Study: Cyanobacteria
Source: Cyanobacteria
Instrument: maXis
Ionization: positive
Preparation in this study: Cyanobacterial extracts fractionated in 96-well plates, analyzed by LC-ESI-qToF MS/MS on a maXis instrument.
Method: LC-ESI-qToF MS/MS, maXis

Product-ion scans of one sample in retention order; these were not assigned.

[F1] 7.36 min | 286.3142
peak_mz: [133.096,217.123,239.141,252.135,255.160,267.186,268.306,274.154,276.151,284.324]
rel: [57,59,50,62,100,58,61,57,54,97]

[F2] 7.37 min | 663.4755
peak_mz: [207.131,311.253,312.255,313.248,376.316,377.320,438.172,474.232,543.869,643.461]
rel: [6,85,11,7,100,24,7,6,9,8]

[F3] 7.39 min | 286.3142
peak_mz: [133.062,154.046,168.059,175.003,212.131,236.140,240.130,256.143,261.162,284.333]
rel: [71,68,62,64,68,63,71,67,73,100]

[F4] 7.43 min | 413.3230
peak_mz: [191.106,207.114,211.118,243.072,314.237,354.895,379.293,395.286,402.741,413.318]
rel: [12,9,9,9,9,10,19,24,10,100]

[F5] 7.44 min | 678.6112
peak_mz: [237.095,325.268,326.272,356.273,375.301,376.316,377.321,461.698,525.178,544.570]
rel: [10,29,13,10,15,100,58,10,10,10]

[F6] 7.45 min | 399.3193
peak_mz: [113.021,159.084,195.122,197.074,219.142,269.191,279.023,325.277,361.286,379.298]
rel: [46,44,43,62,56,58,46,46,89,100]

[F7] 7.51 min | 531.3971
peak_mz: [183.010,199.078,219.137,289.242,297.990,319.207,455.220,475.294,486.222,493.355]
rel: [82,73,92,85,73,75,80,90,100,98]

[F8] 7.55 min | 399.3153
peak_mz: [105.068,116.058,133.099,158.109,239.135,300.187,345.665,363.227,379.260,397.306]
rel: [58,57,59,73,54,60,54,56,63,100]

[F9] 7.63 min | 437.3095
peak_mz: [203.075,235.208,262.175,347.195,357.254,374.315,392.309,393.325,394.761,437.304]
rel: [9,9,14,10,10,10,20,12,10,100]

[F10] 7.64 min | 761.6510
peak_mz: [164.100,192.135,221.173,236.160,250.176,262.175,374.301,392.313,393.314]
rel: [3,3,9,4,7,11,5,100,26]

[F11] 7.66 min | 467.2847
peak_mz: [143.981,201.159,243.283,262.174,279.216,311.259,340.316,341.206,342.212,392.310]
rel: [17,17,18,33,18,17,19,100,45,48]

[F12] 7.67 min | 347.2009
peak_mz: [111.977,139.005,141.004,142.157,151.096,215.195,225.081,288.231,341.177,343.179]
rel: [62,66,65,62,62,71,69,67,100,71]

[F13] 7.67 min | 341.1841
peak_mz: [93.070,146.025,149.028,153.017,189.053,217.053,223.067,301.142,303.230,331.206]
rel: [57,56,54,55,56,63,57,94,100,56]

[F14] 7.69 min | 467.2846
peak_mz: [262.172,272.183,330.899,341.205,342.208,392.312,431.271,433.269,444.661,452.284]
rel: [33,33,35,100,87,60,31,34,31,37]

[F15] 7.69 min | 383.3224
peak_mz: [127.128,131.088,159.114,179.001,247.163,257.141,285.228,359.196,363.316,365.324]
rel: [51,53,100,55,56,49,57,50,57,65]

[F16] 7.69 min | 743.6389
peak_mz: [262.173,336.322,369.293,372.290,374.301,374.370,375.303,376.313,392.310,439.314]
rel: [7,6,5,7,100,5,21,5,10,5]

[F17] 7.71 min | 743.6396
peak_mz: [325.272,371.298,374.300,375.305,376.313,377.182,390.264,392.310,453.287,467.272]
rel: [9,8,100,34,14,10,7,18,7,7]

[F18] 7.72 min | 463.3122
peak_mz: [131.084,173.094,270.171,341.208,383.285,392.318,393.317,415.248,460.297,461.294]
rel: [32,32,37,49,34,100,46,34,33,53]

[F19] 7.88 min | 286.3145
peak_mz: [147.112,220.931,229.124,231.072,254.152,266.171,268.211,284.257,284.286,284.334]
rel: [63,61,80,62,63,86,64,71,71,100]

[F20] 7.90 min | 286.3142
peak_mz: [204.905,216.917,219.119,220.938,235.146,236.146,240.929,249.159,262.140,284.173]
rel: [68,75,77,92,97,100,82,70,69,66]

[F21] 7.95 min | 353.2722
peak_mz: [133.100,142.156,194.117,210.186,318.759,331.301,335.292,336.294,338.340,351.285]
rel: [17,47,18,24,19,30,100,23,18,30]

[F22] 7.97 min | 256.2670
peak_mz: [111.038,111.084,142.992,185.973,195.915,216.092,221.246]
rel: [63,85,69,61,66,60,100]

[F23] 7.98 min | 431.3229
peak_mz: [107.085,179.104,301.172,371.294,395.288,412.300,413.302,428.294,429.255,429.313]
rel: [82,71,58,81,69,100,94,60,61,91]

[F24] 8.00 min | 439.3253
peak_mz: [111.114,123.112,167.098,199.205,215.172,335.195,348.286,357.371,363.301,437.298]
rel: [32,32,30,30,34,30,33,34,100,92]

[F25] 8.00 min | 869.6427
peak_mz: [90.979,439.317,440.321,441.337,451.280,453.297,454.298,455.302,457.337,867.562]
rel: [10,100,32,12,11,91,35,20,13,24]

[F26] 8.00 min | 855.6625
peak_mz: [97.103,253.139,312.870,355.158,362.927,374.298,437.304,439.318,440.324,855.653]
rel: [8,9,9,9,8,9,11,100,29,21]

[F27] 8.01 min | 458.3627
peak_mz: [154.076,166.088,189.048,361.314,431.217,437.293,439.148,441.319,455.322,456.358]
rel: [60,65,73,62,64,73,60,76,100,64]

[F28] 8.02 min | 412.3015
peak_mz: [189.095,215.140,257.187,301.175,343.168,376.318,377.321,395.295,396.304,397.309]
rel: [8,12,8,8,8,100,28,36,13,36]

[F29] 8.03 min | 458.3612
peak_mz: [153.097,277.178,277.931,285.181,392.314,421.345,435.302,441.286,455.306,456.309]
rel: [76,100,72,73,94,75,97,80,72,79]

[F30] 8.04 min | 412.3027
peak_mz: [185.092,299.193,376.318,377.320,378.319,379.309,393.277,395.290,396.295,397.307]
rel: [7,5,100,20,5,6,7,17,8,8]

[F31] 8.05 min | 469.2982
peak_mz: [225.954,253.164,256.165,303.250,343.225,344.221,353.113,385.284,460.844,466.527]
rel: [26,32,30,33,100,53,29,27,28,31]

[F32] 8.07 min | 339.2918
peak_mz: [102.054,153.123,226.232,229.073,243.914,247.138,293.172,294.179,311.182,320.314]
rel: [52,53,76,71,58,60,100,65,88,62]

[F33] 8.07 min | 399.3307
peak_mz: [173.132,199.148,323.275,353.316,363.302,364.301,371.328,381.312,382.314,397.305]
rel: [12,16,12,21,21,12,29,100,28,15]

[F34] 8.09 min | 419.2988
peak_mz: [131.008,173.094,291.117,353.264,375.252,390.267,398.309,399.258,400.331,401.315]
rel: [25,23,23,100,29,22,31,24,25,24]

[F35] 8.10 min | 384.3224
peak_mz: [134.984,171.120,209.132,215.139,224.154,295.193,313.199,363.301,364.307,382.317]
rel: [33,28,51,33,31,37,45,100,97,48]

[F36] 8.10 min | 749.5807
peak_mz: [330.883,353.263,354.267,374.301,419.290,420.293,421.295,469.294,709.383]
rel: [4,30,5,3,100,25,7,4,9]

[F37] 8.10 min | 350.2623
peak_mz: [119.084,135.116,142.153,149.017,193.147,221.103,295.192,317.279,335.295,350.257]
rel: [14,15,14,14,20,14,14,16,25,100]

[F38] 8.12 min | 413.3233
peak_mz: [155.083,313.205,314.214,331.219,350.284,361.291,376.319,377.280,378.323,413.322]
rel: [5,9,5,5,5,5,17,7,5,100]

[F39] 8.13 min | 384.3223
peak_mz: [171.120,209.131,210.132,213.129,225.167,227.142,304.266,364.305,369.231,382.313]
rel: [31,64,42,41,36,39,43,100,31,83]

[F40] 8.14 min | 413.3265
peak_mz: [215.130,222.141,285.225,301.187,353.279,376.314,377.317,393.279,411.281,413.321]
rel: [4,4,6,4,5,12,8,7,4,100]

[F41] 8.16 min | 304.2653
peak_mz: [180.001,239.147,251.172,253.155,262.150,273.153,277.068,284.180,300.072,302.290]
rel: [68,77,95,72,70,100,78,87,72,70]

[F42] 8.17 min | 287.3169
peak_mz: [157.054,207.122,227.137,241.118,244.233,245.137,253.148,269.164,283.925,287.314]
rel: [22,20,18,19,20,18,23,19,19,100]

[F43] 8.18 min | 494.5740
peak_mz: [221.154,245.162,257.189,299.191,411.049,447.243,451.275,453.294,455.315,459.362]
rel: [54,61,55,100,56,55,70,67,69,62]

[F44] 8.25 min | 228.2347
peak_mz: [90.975,101.001,134.942,145.926,149.127,158.966,175.149,203.935,212.142,225.993]
rel: [56,50,47,60,100,47,64,47,47,51]

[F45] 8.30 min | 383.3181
peak_mz: [121.099,155.080,279.213,293.192,304.261,344.201,361.249,363.303,364.304,381.314]
rel: [40,41,43,49,53,56,39,60,100,49]

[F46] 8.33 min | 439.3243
peak_mz: [159.109,186.220,268.189,299.183,325.198,340.228,363.310,381.318,398.272,437.283]
rel: [67,65,68,67,65,100,68,84,65,67]

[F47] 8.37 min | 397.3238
peak_mz: [109.098,173.093,175.111,191.106,197.123,267.168,337.203,363.306,379.297,380.304]
rel: [31,100,30,66,27,28,23,28,47,32]

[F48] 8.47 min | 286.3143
peak_mz: [160.052,202.089,213.068,227.134,234.122,244.139,257.157,268.159,277.141,284.293]
rel: [51,41,36,91,55,46,45,40,46,100]

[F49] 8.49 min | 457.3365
peak_mz: [205.120,221.080,383.302,399.330,417.273,418.281,419.288,435.289,455.246,455.331]
rel: [30,28,51,28,100,60,38,34,28,56]

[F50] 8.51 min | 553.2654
peak_mz: [151.037,249.089,261.107,269.083,376.328,394.125,519.410,525.342,533.273,538.263]
rel: [86,100,95,100,98,91,93,91,97,86]

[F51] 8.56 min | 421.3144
peak_mz: [139.071,164.112,249.204,277.102,290.209,295.197,353.252,379.292,402.342,421.309]
rel: [9,9,12,9,14,11,9,9,11,100]

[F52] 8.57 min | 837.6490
peak_mz: [171.126,371.264,421.306,422.311,423.314,437.287,437.308,452.855,574.198,835.633]
rel: [8,9,100,28,9,11,24,8,10,8]

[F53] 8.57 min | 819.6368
peak_mz: [357.176,408.250,411.142,417.117,420.344,421.307,421.837,422.307,424.895,424.925]
rel: [6,6,5,5,17,100,5,47,6,6]

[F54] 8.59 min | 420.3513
peak_mz: [178.116,249.204,250.210,262.211,264.196,278.208,290.206,381.321,402.334,409.312]
rel: [24,27,33,25,32,76,100,46,39,25]

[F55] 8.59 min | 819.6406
peak_mz: [291.215,376.309,402.335,409.287,420.345,420.875,421.307,422.310,424.293,718.945]
rel: [4,4,5,4,13,4,100,40,4,4]

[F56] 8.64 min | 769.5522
peak_mz: [226.948,355.224,356.232,376.316,437.300,438.303,439.312,441.307,566.880,589.367]
rel: [13,100,16,9,35,17,17,11,10,9]

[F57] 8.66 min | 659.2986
peak_mz: [223.097,325.270,328.238,376.308,391.163,427.274,483.303,601.928,618.651,629.321]
rel: [36,100,36,32,44,39,35,39,43,39]

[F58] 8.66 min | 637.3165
peak_mz: [147.115,239.044,295.105,337.022,338.021,355.226,393.084,525.180,581.245,582.246]
rel: [33,43,30,93,26,44,100,99,93,27]

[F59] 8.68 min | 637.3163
peak_mz: [147.115,175.015,337.024,393.082,394.087,469.113,525.180,526.186,581.243,582.247]
rel: [18,13,89,100,15,14,48,12,77,23]

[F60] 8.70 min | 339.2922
peak_mz: [143.109,152.111,227.936,271.085,292.913,297.709,320.297,327.706,336.284,337.155]
rel: [85,64,75,76,75,76,72,76,100,64]

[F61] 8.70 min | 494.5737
peak_mz: [176.011,177.111,226.970,243.936,350.236,382.851,436.283,453.293,454.298,475.929]
rel: [66,63,80,64,63,60,78,100,68,64]

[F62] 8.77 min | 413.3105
peak_mz: [191.103,267.172,268.172,285.182,303.194,327.226,369.277,377.285,395.297,396.297]
rel: [59,100,44,42,52,64,39,36,63,38]

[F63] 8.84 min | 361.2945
peak_mz: [157.098,208.124,211.142,223.141,226.952,235.147,249.163,250.170,251.177,265.249]
rel: [52,42,43,46,61,58,100,52,39,69]

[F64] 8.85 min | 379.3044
peak_mz: [208.124,209.129,223.145,235.143,249.163,250.170,251.175,361.287,362.289,363.298]
rel: [12,16,25,12,14,15,13,100,35,12]

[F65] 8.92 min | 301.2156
peak_mz: [172.041,219.137,222.233,239.235,240.239,257.246,258.250,259.253,276.260,299.273]
rel: [10,10,10,9,15,20,100,19,19,15]

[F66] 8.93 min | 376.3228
peak_mz: [277.192,295.197,296.194,313.203,314.206,325.019,331.214,337.227,342.155,361.283]
rel: [30,49,41,68,39,30,61,28,30,100]

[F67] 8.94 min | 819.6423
peak_mz: [421.307,422.310,423.314,439.316,462.333]
rel: [100,27,4,12,4]

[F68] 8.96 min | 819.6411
peak_mz: [421.307,422.310,439.318,462.332]
rel: [100,21,11,3]

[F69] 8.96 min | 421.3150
peak_mz: [208.081,290.208,295.193,296.192,313.199,331.212,336.209,341.196,354.142,359.211]
rel: [28,31,52,39,100,59,40,54,29,29]

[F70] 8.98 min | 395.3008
peak_mz: [95.084,173.095,175.107,191.105,213.127,241.155,313.165,331.177,379.298,381.312]
rel: [22,100,21,82,24,21,27,23,21,65]

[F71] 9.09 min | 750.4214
peak_mz: [338.179,403.098,439.311,479.348,480.172,707.141,709.381,710.385,711.379,712.387]
rel: [11,11,15,10,11,13,100,44,55,26]

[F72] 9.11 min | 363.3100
peak_mz: [107.082,129.070,157.100,159.115,197.137,199.145,251.178,253.189,321.207,322.212]
rel: [26,29,100,37,25,25,32,37,24,29]

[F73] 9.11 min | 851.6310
peak_mz: [419.299,434.287,437.301,438.306,439.315,440.319,455.312,478.329]
rel: [4,7,100,31,15,5,13,4]

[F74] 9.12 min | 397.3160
peak_mz: [145.098,173.093,177.164,191.105,192.107,227.140,327.222,343.150,379.296,381.313]
rel: [37,96,33,100,44,37,36,35,47,86]

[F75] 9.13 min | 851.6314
peak_mz: [434.789,437.301,438.305,439.313,455.314,456.316,478.326]
rel: [3,100,35,9,9,5,6]

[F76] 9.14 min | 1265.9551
peak_mz: [437.302,438.304,439.306,455.309,851.616,852.618,853.620]
rel: [100,22,4,7,36,17,8]

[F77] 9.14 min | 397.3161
peak_mz: [159.117,173.094,175.110,191.105,287.194,372.193,379.298,381.309,382.321,395.291]
rel: [34,100,37,63,24,21,27,42,24,20]

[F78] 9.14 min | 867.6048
peak_mz: [122.067,226.949,362.177,451.299,452.308,453.276,454.277,455.279,456.269,459.341]
rel: [6,6,6,11,6,100,32,10,8,8]

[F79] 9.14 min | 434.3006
peak_mz: [121.119,193.084,209.118,228.950,266.104,337.301,411.251,413.320,417.360,434.302]
rel: [100,98,98,97,85,85,82,82,95,85]

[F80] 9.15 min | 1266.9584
peak_mz: [419.289,437.302,438.305,439.308,455.313,478.324,851.614,852.620,853.616]
rel: [3,100,27,5,15,4,59,31,9]

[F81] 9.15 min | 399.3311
peak_mz: [145.063,173.095,175.109,191.105,192.112,269.186,361.295,381.310,397.309,399.326]
rel: [20,70,24,78,24,18,23,53,52,100]

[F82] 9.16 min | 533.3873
peak_mz: [152.064,155.063,169.051,197.034,271.150,392.294,465.320,496.334,531.342,531.399]
rel: [97,94,88,78,85,86,74,77,100,97]

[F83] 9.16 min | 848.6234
peak_mz: [363.298,415.324,434.294,434.789,437.190,437.300,438.305,440.325,455.309,478.322]
rel: [7,6,8,7,6,100,23,7,8,7]

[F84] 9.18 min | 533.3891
peak_mz: [135.049,140.079,157.100,251.066,264.923,265.150,349.093,397.261,448.276,530.412]
rel: [83,100,85,83,83,95,85,97,85,93]

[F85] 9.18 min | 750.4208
peak_mz: [176.145,185.887,251.179,292.903,709.379,710.383,711.382,712.382,712.470,713.378]
rel: [9,10,10,9,100,23,37,15,11,10]

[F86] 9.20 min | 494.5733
peak_mz: [163.111,197.082,238.944,270.315,288.918,400.807,421.367,434.790,453.290,454.546]
rel: [50,54,59,71,100,51,61,52,53,52]

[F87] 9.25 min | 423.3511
peak_mz: [114.092,220.931,238.114,288.922,295.194,311.277,347.191,382.943,406.810,421.191]
rel: [42,55,48,100,75,52,46,42,66,52]

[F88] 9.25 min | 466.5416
peak_mz: [184.946,221.139,242.098,242.932,308.852,419.269,423.272,425.162,445.283,450.324]
rel: [83,80,100,90,91,88,81,86,80,86]

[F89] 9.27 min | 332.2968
peak_mz: [109.096,131.001,195.027,223.124,227.137,231.129,241.130,272.870,287.198,314.174]
rel: [84,63,68,72,81,60,100,59,61,68]

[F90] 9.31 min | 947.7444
peak_mz: [158.966,287.127,327.221,478.315,485.360,486.356,494.557,499.033,503.376,566.307]
rel: [10,9,10,8,100,31,8,8,12,10]

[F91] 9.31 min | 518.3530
peak_mz: [135.032,190.047,208.055,253.049,276.081,475.291,476.295,479.343,492.143,515.361]
rel: [27,31,42,28,89,100,34,29,34,27]

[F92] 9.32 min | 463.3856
peak_mz: [168.062,171.110,291.190,421.306,423.320,427.356,428.365,441.338,445.365,446.362]
rel: [22,20,20,27,26,39,20,20,100,43]

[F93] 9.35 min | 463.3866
peak_mz: [84.994,133.101,139.075,177.086,185.127,344.333,419.287,421.317,422.303,445.369]
rel: [67,90,62,67,83,69,69,79,100,84]

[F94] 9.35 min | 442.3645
peak_mz: [209.130,226.948,287.198,295.189,357.269,398.976,405.338,421.297,426.304,440.458]
rel: [79,93,88,84,88,90,91,93,81,100]

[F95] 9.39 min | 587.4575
peak_mz: [155.073,186.085,242.914,320.870,321.209,362.931,477.331,488.784,493.301,585.080]
rel: [73,81,70,73,74,78,100,69,76,73]

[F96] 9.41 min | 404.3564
peak_mz: [118.070,211.023,220.932,309.237,343.187,379.264,386.301,386.329,401.327,402.346]
rel: [65,68,68,73,61,63,65,87,89,100]

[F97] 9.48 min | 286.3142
peak_mz: [147.081,158.979,187.113,201.182,214.932,217.919,248.257,284.228,284.292,286.311]
rel: [6,6,7,7,7,7,7,7,26,100]

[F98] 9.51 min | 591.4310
peak_mz: [189.122,252.880,313.195,324.830,388.860,494.558,572.464,588.450,589.421,591.422]
rel: [10,8,8,8,8,10,8,20,13,100]

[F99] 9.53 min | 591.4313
peak_mz: [131.082,158.964,201.163,587.432,588.420,588.920,589.378,589.392,589.411,591.424]
rel: [10,14,9,11,21,10,18,21,18,100]

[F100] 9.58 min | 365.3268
peak_mz: [95.084,142.078,157.100,159.115,165.166,173.126,188.988,226.945,250.179,363.300]
rel: [25,54,90,100,29,41,27,43,32,91]

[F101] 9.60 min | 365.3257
peak_mz: [142.075,155.085,157.100,158.105,159.115,160.119,171.116,183.112,237.161,363.303]
rel: [30,15,100,12,50,10,12,14,16,21]

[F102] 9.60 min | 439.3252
peak_mz: [179.143,199.029,211.026,234.132,317.163,390.766,393.292,400.266,400.294,437.371]
rel: [69,71,92,100,92,78,85,75,66,68]

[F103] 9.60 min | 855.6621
peak_mz: [365.319,366.320,421.306,436.811,439.317,440.320,441.323,457.330,458.332,480.345]
rel: [5,3,4,5,100,34,9,12,4,3]

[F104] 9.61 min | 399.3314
peak_mz: [169.102,173.093,223.149,321.262,363.303,372.331,381.316,382.314,397.295,397.325]
rel: [43,53,38,39,41,37,100,73,62,47]

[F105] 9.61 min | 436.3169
peak_mz: [157.106,175.143,217.153,226.946,291.121,320.871,365.318,366.322,368.321,405.303]
rel: [51,43,44,44,46,42,100,47,45,45]

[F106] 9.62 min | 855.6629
peak_mz: [365.318,436.309,436.810,439.317,440.320,441.318,457.326,458.333]
rel: [6,9,6,100,24,4,8,3]

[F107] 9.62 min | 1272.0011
peak_mz: [439.317,440.319,441.324,457.329,855.645,856.647,857.649]
rel: [100,27,5,10,30,19,6]

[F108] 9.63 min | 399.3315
peak_mz: [121.097,145.099,172.124,173.096,183.117,363.302,365.320,381.313,382.315,397.330]
rel: [32,43,32,42,29,28,39,100,31,29]

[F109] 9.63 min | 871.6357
peak_mz: [239.129,264.926,365.313,453.276,455.290,456.294,457.290,458.821,459.286,590.499]
rel: [7,7,7,10,100,46,24,9,7,7]

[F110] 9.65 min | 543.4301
peak_mz: [199.025,263.099,303.208,333.217,341.235,427.093,455.322,501.280,501.326,509.334]
rel: [88,83,81,95,74,78,88,78,100,86]

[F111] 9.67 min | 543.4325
peak_mz: [139.009,149.074,177.050,184.886,306.907,352.160,414.312,456.292,469.800,501.281]
rel: [78,100,63,70,64,63,64,62,58,56]

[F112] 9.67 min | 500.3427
peak_mz: [110.971,165.020,170.974,226.949,325.152,362.919,426.284,436.804,437.310,475.282]
rel: [30,36,33,100,33,40,34,37,57,33]

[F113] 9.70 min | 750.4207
peak_mz: [173.023,226.945,363.189,480.232,693.341,709.376,710.381,711.385,712.381,713.374]
rel: [8,6,9,6,12,100,40,41,27,6]

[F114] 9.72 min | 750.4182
peak_mz: [226.952,270.973,389.181,545.328,695.344,709.377,710.382,711.381,712.379,713.385]
rel: [11,9,8,9,14,100,44,57,24,14]

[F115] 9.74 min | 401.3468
peak_mz: [119.082,121.097,151.113,169.107,187.118,193.125,201.168,235.172,386.144,399.322]
rel: [81,78,58,60,62,89,62,62,65,100]

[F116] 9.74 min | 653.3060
peak_mz: [408.215,477.258,549.288,550.293,566.294,567.298,593.277,620.398,621.378,649.463]
rel: [55,71,100,56,76,69,94,57,57,70]

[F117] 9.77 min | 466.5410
peak_mz: [131.914,163.106,195.105,208.210,230.044,270.238,423.326,425.286,441.339,464.367]
rel: [46,36,39,55,41,61,100,41,93,61]

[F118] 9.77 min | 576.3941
peak_mz: [158.963,262.115,439.735,442.846,476.802,496.982,498.906,552.599,567.890,573.897]
rel: [100,61,62,63,71,72,70,67,61,68]
